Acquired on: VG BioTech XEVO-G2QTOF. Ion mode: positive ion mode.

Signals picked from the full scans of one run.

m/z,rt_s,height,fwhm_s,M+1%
232.016,689,3.3e2,1,-
234.023,689,2.6e2,1,-
104.106,689,3.9e2,2,-
187.127,689,2.7e2,3,-
174.128,689,5.4e2,4,-
649.126,689,3.7e2,1,-
375.222,689,3.7e2,1,-
229.138,689,4.0e2,1,-
371.255,689,3.3e2,1,-
415.280,689,3.2e2,1,-
406.323,689,2.7e2,1,-
429.244,689,3.7e2,1,-
406.330,689,3.6e2,2,-
112.087,690,5.4e2,1,-
459.299,690,2.7e2,1,-
279.103,690,3.3e2,1,-
443.336,690,2.8e2,1,-
233.078,690,4.6e2,1,-
423.309,690,4.6e2,1,39
245.112,690,4.1e2,1,-
102.092,690,3.0e2,2,-
289.140,690,2.7e2,1,-
158.097,690,3.6e2,3,-
112.086,690,5.8e2,1,-
104.108,690,3.5e2,3,-
233.080,690,4.7e2,2,-
217.103,690,3.1e2,2,-
229.142,691,6.1e2,2,-
503.343,691,3.1e2,0,-
415.275,691,2.9e2,2,-
384.352,691,2.9e2,1,-
359.235,691,2.7e2,1,-
182.188,691,3.7e2,1,-
622.280,692,5.4e2,1,39
231.098,692,2.9e2,3,-
1251.542,692,4.7e2,1,-
640.296,692,3.7e2,1,-
1213.582,692,3.1e2,2,98
1251.529,692,4.7e2,1,75
391.281,692,3.2e2,1,-
273.165,692,6.1e2,1,-
215.124,692,5.9e2,1,-
229.144,692,5.2e2,2,-
112.088,692,3.5e2,1,-
621.270,692,4.2e2,1,-
289.143,692,4.1e2,2,-
623.285,692,3.3e2,2,-
415.283,692,2.6e2,1,-
639.285,692,5.2e2,2,-
215.127,693,5.0e2,1,-
693.236,693,2.7e2,1,-
170.101,693,3.4e2,1,-
359.239,693,3.0e2,1,-
249.208,693,3.9e2,2,-
547.360,693,2.7e2,4,-
289.139,693,2.8e2,1,-
422.308,693,4.1e2,1,-
233.084,693,3.4e2,1,-
174.128,694,5.7e2,4,-
231.100,694,3.7e2,3,-
415.280,694,2.6e2,1,-
422.304,694,4.0e2,3,-
429.239,694,4.8e2,1,-
217.103,694,4.5e2,2,-
233.081,694,4.3e2,1,-
173.078,694,2.7e2,2,-
139.914,695,2.8e2,0,-
354.283,695,2.8e2,1,-
591.392,695,2.7e2,1,-
232.017,695,2.6e2,1,-
279.100,695,5.0e2,1,-
233.078,695,4.1e2,1,-
257.137,695,2.9e2,1,-
234.020,696,3.2e2,1,-
606.286,696,3.2e2,1,-
391.288,696,3.1e2,0,-
368.298,696,3.0e2,3,-
229.141,696,5.8e2,3,-
429.247,696,4.3e2,2,-
187.126,696,3.5e2,2,-
199.180,696,3.2e2,1,-
289.142,696,3.2e2,0,-
217.107,696,3.9e2,1,-
102.127,697,3.0e2,2,-
182.190,697,5.0e2,1,-
280.094,697,3.5e2,1,-
606.281,697,3.0e2,1,-
368.303,697,4.0e2,1,-
338.343,697,3.9e2,3,-
449.197,697,3.1e2,2,-
158.095,697,3.8e2,1,-
459.308,697,2.7e2,3,-
310.316,697,3.1e2,0,-
170.098,697,3.8e2,2,-
249.207,698,3.6e2,1,-
207.161,698,3.4e2,1,-
130.159,698,3.6e2,1,-
171.153,698,2.7e2,1,-
112.087,698,4.4e2,6,-
231.100,698,4.6e2,1,-
289.143,698,3.9e2,1,-
171.149,698,5.7e2,3,-
273.172,698,5.7e2,1,-
170.096,698,4.2e2,2,-
607.299,698,4.2e2,1,-
174.128,699,6.0e2,1,-
182.191,699,5.0e2,1,-
104.107,699,3.9e2,3,-
289.144,699,5.0e2,2,-
233.079,699,6.2e2,2,-
217.104,699,4.7e2,3,20
112.086,699,3.3e2,1,-
368.300,700,3.8e2,3,-
375.215,700,5.6e2,1,-
173.079,700,3.3e2,2,-
234.022,700,3.7e2,2,-
171.152,700,3.0e2,1,-
187.126,700,3.2e2,2,-
103.956,701,3.0e2,1,-
819.506,701,3.6e2,1,-
215.123,701,4.5e2,3,-
139.914,701,3.3e2,1,-
415.279,701,3.0e2,1,-
217.106,701,3.0e2,2,-
803.574,701,2.7e2,1,-
236.166,701,2.6e2,2,-
820.519,701,4.9e2,1,-
261.149,701,3.7e2,1,-
102.128,701,2.8e2,2,-
422.325,701,6.0e2,2,-
375.219,702,5.1e2,1,-
820.525,702,5.0e2,2,-
393.290,702,4.7e2,1,28
234.020,702,4.4e2,4,-
289.143,702,3.5e2,1,-
174.129,702,4.8e2,3,-
234.025,702,2.9e2,1,-
251.190,702,2.7e2,1,-
171.153,702,4.3e2,1,-
215.127,703,3.3e2,0,-
102.092,703,2.7e2,2,-
115.087,703,2.7e2,2,-
354.286,703,2.9e2,1,-
231.101,703,3.8e2,1,-
196.064,703,3.3e2,2,-
410.271,703,2.8e2,1,-
249.208,703,4.4e2,1,-
139.915,703,3.9e2,1,-
368.300,703,3.1e2,1,-
279.097,703,5.9e2,1,-
182.191,703,4.5e2,2,-
279.162,703,5.6e2,1,-
129.055,703,2.7e2,2,-
229.142,703,4.6e2,3,-
158.099,703,2.7e2,3,-
368.305,704,5.1e2,1,-
422.322,704,4.1e2,1,-
784.575,704,3.5e2,1,-
104.107,704,3.0e2,1,-
112.089,704,3.0e2,3,-
259.194,704,3.4e2,1,-
182.195,704,3.4e2,1,-
167.032,704,3.6e2,1,-
783.581,704,3.1e2,2,-
411.274,704,5.0e2,1,-
402.357,704,3.4e2,3,-
170.097,705,4.8e2,6,-
174.131,705,4.3e2,1,-
402.367,705,3.3e2,4,-
217.111,705,3.2e2,1,-
167.035,705,4.1e2,1,-
359.247,705,3.7e2,1,-
279.092,705,5.8e2,1,-
130.159,705,3.8e2,3,-
354.286,706,3.4e2,0,-
174.128,706,5.4e2,4,-
368.310,706,3.5e2,1,-
233.079,706,3.3e2,1,-
327.195,706,2.6e2,1,-
217.107,706,4.9e2,3,-
234.023,706,4.0e2,1,-
207.165,706,2.8e2,1,-
245.117,707,6.2e2,2,-
158.097,707,3.4e2,2,-
115.087,707,3.3e2,1,-
187.127,707,3.0e2,1,-
289.140,707,4.0e2,1,-
231.100,707,3.5e2,2,-
103.954,707,3.1e2,1,-
359.240,707,2.9e2,2,-
245.112,707,5.2e2,1,-
723.149,707,3.9e2,2,-
196.065,707,3.1e2,3,-
233.079,708,3.4e2,1,-
215.133,708,3.4e2,0,-
236.027,708,3.3e2,1,-
217.109,708,2.9e2,1,-
422.317,708,2.8e2,1,-
229.143,708,5.6e2,5,-
182.190,709,5.6e2,6,-
